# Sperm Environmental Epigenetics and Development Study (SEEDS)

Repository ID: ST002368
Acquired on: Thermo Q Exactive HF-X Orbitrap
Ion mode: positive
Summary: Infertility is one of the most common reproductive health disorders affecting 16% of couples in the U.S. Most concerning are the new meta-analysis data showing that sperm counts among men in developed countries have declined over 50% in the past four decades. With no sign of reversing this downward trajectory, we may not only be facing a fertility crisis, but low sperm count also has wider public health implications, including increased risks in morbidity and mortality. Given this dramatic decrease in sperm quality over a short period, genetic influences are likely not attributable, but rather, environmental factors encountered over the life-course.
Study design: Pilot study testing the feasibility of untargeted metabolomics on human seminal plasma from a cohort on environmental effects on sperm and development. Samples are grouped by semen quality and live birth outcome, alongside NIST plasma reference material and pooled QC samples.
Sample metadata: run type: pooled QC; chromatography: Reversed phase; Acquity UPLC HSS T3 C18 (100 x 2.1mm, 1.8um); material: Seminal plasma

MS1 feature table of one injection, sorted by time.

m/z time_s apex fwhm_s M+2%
80.399 508 5.2e6 5 -
965.476 508 5.2e6 5 -
590.070 508 4.9e6 5 -
587.077 508 4.9e6 5 -
737.085 508 4.6e6 5 -
729.102 508 4.4e6 5 -
737.336 508 4.4e6 5 -
733.343 508 3.7e6 5 -
586.676 508 2.7e6 5 -
736.835 508 2.3e6 5 -
514.280 509 6.6e6 5 -
634.578 509 3.3e6 10 -
733.093 509 2.5e6 6 -
149.011 509 1.6e6 10 -
195.099 511 2.6e6 6 -
181.029 511 1.0e6 87 -
357.188 513 5.1e6 8 -
516.296 513 3.6e6 6 -
281.175 513 1.6e6 8 -
263.164 513 1.2e6 8 -
391.209 514 2.6e6 5 -
482.027 514 1.0e6 6 -
211.130 516 2.2e6 5 -
724.875 516 1.1e6 10 -
163.977 517 2.4e7 8 -
132.958 517 1.5e7 10 -
338.196 517 1.3e6 8 -
174.032 517 1.1e6 223 -
90.977 517 9.3e5 94 -
409.219 519 2.0e7 6 -
333.206 519 7.3e6 6 -
369.227 519 6.7e6 6 -
351.216 519 5.8e6 6 -
140.068 519 4.2e6 51 -
315.195 519 2.5e6 8 -
682.757 519 1.5e6 16 -
682.556 519 1.3e6 8 -
852.944 519 1.2e6 11 -
853.195 519 1.1e6 10 -
135.080 521 1.8e6 5 -
107.049 521 1.5e6 6 -
239.125 521 1.1e6 8 -
229.141 522 4.2e6 10 -
139.055 522 2.1e6 108 -
482.276 522 1.5e6 16 -
365.193 522 1.2e6 8 -
158.964 522 9.7e5 60 -
514.280 524 3.0e6 5 -
683.159 524 9.5e5 14 -
127.035 525 6.3e6 200 -
163.133 525 2.8e6 5 -
502.266 525 1.9e6 6 -
175.026 525 1.8e6 252 -
197.006 525 9.6e5 145 -
173.029 527 2.4e7 27 -
134.997 527 9.0e6 88 -
136.990 527 6.0e6 200 -
155.030 527 4.2e6 179 -
162.989 527 3.6e6 105 -
450.285 527 2.2e6 6 -
310.201 529 3.2e6 8 -
687.565 529 1.0e6 8 -
88.991 529 9.5e5 290 -
163.977 530 2.7e7 13 -
196.003 530 2.2e7 32 -
166.985 530 2.0e7 37 -
132.958 530 1.7e7 18 -
133.035 530 4.3e6 200 -
205.988 530 3.6e6 135 -
161.012 530 2.7e6 57 -
171.033 530 2.7e6 226 -
161.096 530 2.3e6 5 -
201.043 530 2.1e6 103 -
405.188 530 1.9e6 8 -
245.985 530 1.4e6 103 -
273.167 530 1.3e6 16 -
130.963 530 1.2e6 156 -
172.979 530 1.2e6 103 -
98.984 532 8.5e6 6 -
155.047 532 3.9e6 5 -
350.232 532 2.4e6 5 -
83.022 532 1.6e6 30 -
131.011 532 1.2e6 5 -
196.003 538 1.9e7 11 -
661.492 538 1.6e7 6 -
232.162 538 5.0e6 6 -
804.373 538 3.1e6 5 -
804.172 538 3.1e6 8 -
801.580 538 2.1e6 6 -
163.061 538 1.6e6 23 -
195.087 538 1.6e6 22 -
181.071 538 1.2e6 20 -
233.078 540 1.1e7 5 -
345.167 540 7.4e6 6 -
223.130 540 3.7e6 9 -
305.175 540 3.2e6 5 -
213.110 540 2.7e6 8 -
191.104 540 1.9e6 8 -
149.060 540 1.6e6 5 -
189.037 540 1.3e6 20 -
